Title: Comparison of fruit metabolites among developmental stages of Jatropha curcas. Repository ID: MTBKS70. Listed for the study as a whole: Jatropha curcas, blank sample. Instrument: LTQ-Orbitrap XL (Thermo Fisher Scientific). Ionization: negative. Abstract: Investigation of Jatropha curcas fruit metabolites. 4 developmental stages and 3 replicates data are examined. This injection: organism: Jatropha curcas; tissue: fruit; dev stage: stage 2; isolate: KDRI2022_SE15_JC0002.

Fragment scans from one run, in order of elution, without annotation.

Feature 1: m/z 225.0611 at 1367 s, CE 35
178.9856 : 100 | 206.9863 : 11

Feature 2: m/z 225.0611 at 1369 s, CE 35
178.9471 : 100 | 207.0157 : 11

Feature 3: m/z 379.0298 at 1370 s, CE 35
263.1052 : 2 | 264.1871 : 3 | 271.0526 : 10 | 275.1843 : 3 | 303.0536 : 93 | 315.0955 : 3 | 318.9894 : 15 | 335.1676 : 6 | 346.9435 : 100 | 351.0966 : 3
360.9432 : 10

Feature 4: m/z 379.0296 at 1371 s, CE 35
263.1555 : 3 | 264.1964 : 2 | 271.0761 : 9 | 275.1152 : 3 | 303.0285 : 96 | 315.0182 : 3 | 319.0226 : 14 | 335.0918 : 5 | 347.0530 : 100 | 351.0858 : 3
361.0279 : 9

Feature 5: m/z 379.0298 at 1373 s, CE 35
263.1057 : 3 | 264.1155 : 3 | 271.0136 : 8 | 275.1215 : 3 | 303.0587 : 91 | 318.9976 : 14 | 335.1234 : 6 | 347.0183 : 100 | 351.1393 : 2 | 361.0227 : 10

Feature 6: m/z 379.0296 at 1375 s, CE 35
263.0596 : 2 | 264.1827 : 3 | 270.9998 : 9 | 275.0491 : 2 | 303.0261 : 91 | 315.1142 : 2 | 319.0482 : 14 | 335.1327 : 6 | 346.9910 : 100 | 351.0529 : 3
360.9588 : 8

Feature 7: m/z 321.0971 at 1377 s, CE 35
103.1246 : 3 | 147.0178 : 100 | 173.1418 : 6 | 233.0904 : 3 | 277.0672 : 3

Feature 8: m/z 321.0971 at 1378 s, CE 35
103.0615 : 3 | 147.0266 : 100 | 173.0016 : 6 | 233.0298 : 3 | 277.0856 : 3

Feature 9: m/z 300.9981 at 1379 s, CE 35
157.1134 : 3 | 173.2060 : 3 | 185.0479 : 36 | 186.1724 : 2 | 200.9943 : 14 | 213.0380 : 7 | 229.0242 : 81 | 230.0695 : 4 | 240.1350 : 3 | 245.1514 : 7
254.9662 : 3 | 257.0002 : 100 | 258.1031 : 6 | 273.0791 : 6 | 283.1453 : 3 | 284.0382 : 34 | 285.0576 : 4

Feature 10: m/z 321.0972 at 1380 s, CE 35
103.0714 : 3 | 147.0356 : 100 | 173.0391 : 6 | 233.1543 : 6 | 277.0689 : 4

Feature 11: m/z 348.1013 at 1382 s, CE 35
207.0213 : 100 | 304.1452 : 89

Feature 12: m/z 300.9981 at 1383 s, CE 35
157.0205 : 4 | 173.0223 : 4 | 185.0556 : 38 | 186.1324 : 2 | 201.0344 : 14 | 213.0915 : 6 | 228.9627 : 74 | 230.0678 : 5 | 240.0951 : 2 | 245.1569 : 7
255.0474 : 4 | 257.0024 : 100 | 258.0287 : 6 | 273.0559 : 4 | 283.9400 : 38 | 284.9468 : 3

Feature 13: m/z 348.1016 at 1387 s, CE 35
207.0920 : 100 | 304.0419 : 86

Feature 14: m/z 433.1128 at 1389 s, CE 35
167.0641 : 25 | 197.1398 : 5 | 269.1421 : 2 | 287.1158 : 16 | 312.9697 : 100 | 342.9744 : 19 | 415.0046 : 11

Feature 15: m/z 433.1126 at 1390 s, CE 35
167.0508 : 25 | 197.0847 : 6 | 269.1700 : 3 | 287.1102 : 16 | 313.0092 : 100 | 343.0251 : 21 | 415.1074 : 11

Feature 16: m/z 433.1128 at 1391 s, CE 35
167.0219 : 25 | 197.1277 : 5 | 269.1804 : 2 | 287.0896 : 15 | 313.0084 : 100 | 343.0546 : 21 | 415.0083 : 12

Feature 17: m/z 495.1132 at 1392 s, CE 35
313.1711 : 6 | 431.0643 : 4 | 439.2910 : 9 | 449.0164 : 100 | 450.7720 : 10 | 451.4240 : 4 | 458.7765 : 3 | 473.2011 : 4 | 477.0217 : 11 | 478.4146 : 3

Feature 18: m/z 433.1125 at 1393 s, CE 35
167.0468 : 25 | 197.1046 : 5 | 269.2326 : 3 | 287.0981 : 16 | 312.9843 : 100 | 343.0864 : 22 | 415.0138 : 11

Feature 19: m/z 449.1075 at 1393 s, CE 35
151.0200 : 16 | 177.1370 : 4 | 285.0889 : 77 | 303.0297 : 100 | 323.1882 : 11 | 431.1600 : 7

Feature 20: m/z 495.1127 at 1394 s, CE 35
209.1682 : 3 | 313.1254 : 13 | 342.9802 : 13 | 390.2395 : 3 | 403.0986 : 3 | 405.2092 : 7 | 417.2797 : 6 | 422.9597 : 2 | 431.0003 : 9 | 435.0349 : 4
439.2461 : 6 | 449.2156 : 100 | 464.7650 : 3 | 477.3112 : 10 | 479.0359 : 2 | 480.5074 : 3 | 486.2285 : 2

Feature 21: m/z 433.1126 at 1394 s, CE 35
167.0521 : 26 | 197.1887 : 5 | 269.1305 : 3 | 287.1379 : 16 | 312.9865 : 100 | 343.0559 : 22 | 415.0654 : 11

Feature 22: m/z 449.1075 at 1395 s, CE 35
151.0218 : 18 | 177.0524 : 4 | 285.0511 : 81 | 303.0888 : 100 | 323.0368 : 10 | 431.1515 : 7

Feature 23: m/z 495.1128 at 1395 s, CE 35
153.1560 : 4 | 270.1619 : 2 | 312.2456 : 3 | 313.3297 : 8 | 315.2787 : 3 | 331.1738 : 3 | 349.0494 : 5 | 369.3370 : 4 | 375.2713 : 2 | 416.9306 : 2
430.8453 : 11 | 439.3382 : 10 | 449.0434 : 100 | 449.7279 : 3 | 451.2189 : 16 | 467.3779 : 5 | 476.3517 : 10 | 477.1406 : 4

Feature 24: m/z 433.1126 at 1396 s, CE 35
167.1292 : 26 | 197.2123 : 6 | 269.1924 : 3 | 287.1600 : 16 | 313.0482 : 100 | 343.0407 : 21 | 415.0607 : 11

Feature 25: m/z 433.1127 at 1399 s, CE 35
167.1129 : 25 | 197.1794 : 5 | 269.1399 : 3 | 287.0415 : 17 | 313.0364 : 100 | 343.0900 : 20 | 415.1272 : 11

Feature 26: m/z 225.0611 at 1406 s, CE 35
178.9874 : 100

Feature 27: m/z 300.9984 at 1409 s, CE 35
157.1215 : 3 | 173.1140 : 5 | 185.1288 : 32 | 186.1471 : 2 | 201.0749 : 13 | 213.0103 : 5 | 229.0028 : 65 | 229.9958 : 4 | 240.0895 : 3 | 245.1124 : 8
255.1437 : 4 | 257.0161 : 87 | 258.0646 : 7 | 273.1080 : 5 | 284.1304 : 26 | 285.0782 : 4 | 301.0026 : 100

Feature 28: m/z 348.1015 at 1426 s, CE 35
207.0516 : 100 | 304.0740 : 82

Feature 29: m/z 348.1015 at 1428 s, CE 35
207.0540 : 100 | 304.0640 : 81

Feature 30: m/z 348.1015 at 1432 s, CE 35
207.0585 : 100 | 303.9999 : 79

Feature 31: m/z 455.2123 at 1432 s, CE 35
409.2038 : 100

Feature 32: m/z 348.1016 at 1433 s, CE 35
207.1110 : 100 | 304.1115 : 82

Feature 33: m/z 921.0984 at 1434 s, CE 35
884.9083 : 2 | 902.7255 : 100

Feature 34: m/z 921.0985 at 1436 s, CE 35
884.8489 : 2 | 902.7390 : 100

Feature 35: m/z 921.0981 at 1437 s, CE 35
902.7748 : 100

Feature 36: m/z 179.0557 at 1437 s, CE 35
71.0159 : 6 | 87.0185 : 9 | 89.0824 : 46 | 101.0687 : 9 | 106.8803 : 6 | 113.0393 : 13 | 117.1040 : 5 | 118.9714 : 26 | 125.0156 : 4 | 130.9895 : 10
134.9951 : 8 | 143.0510 : 53 | 149.0164 : 7 | 158.9750 : 3 | 161.1084 : 100

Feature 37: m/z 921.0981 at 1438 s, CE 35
902.7941 : 100

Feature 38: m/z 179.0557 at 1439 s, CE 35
71.0807 : 6 | 87.0937 : 13 | 88.9494 : 54 | 100.9977 : 7 | 113.0825 : 13 | 116.9453 : 11 | 118.9550 : 26 | 125.1112 : 6 | 130.9300 : 10 | 135.0617 : 11
143.1126 : 54 | 149.0815 : 9 | 158.9891 : 7 | 161.0131 : 100

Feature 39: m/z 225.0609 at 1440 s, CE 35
178.9785 : 100

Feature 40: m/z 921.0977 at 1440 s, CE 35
902.7304 : 100
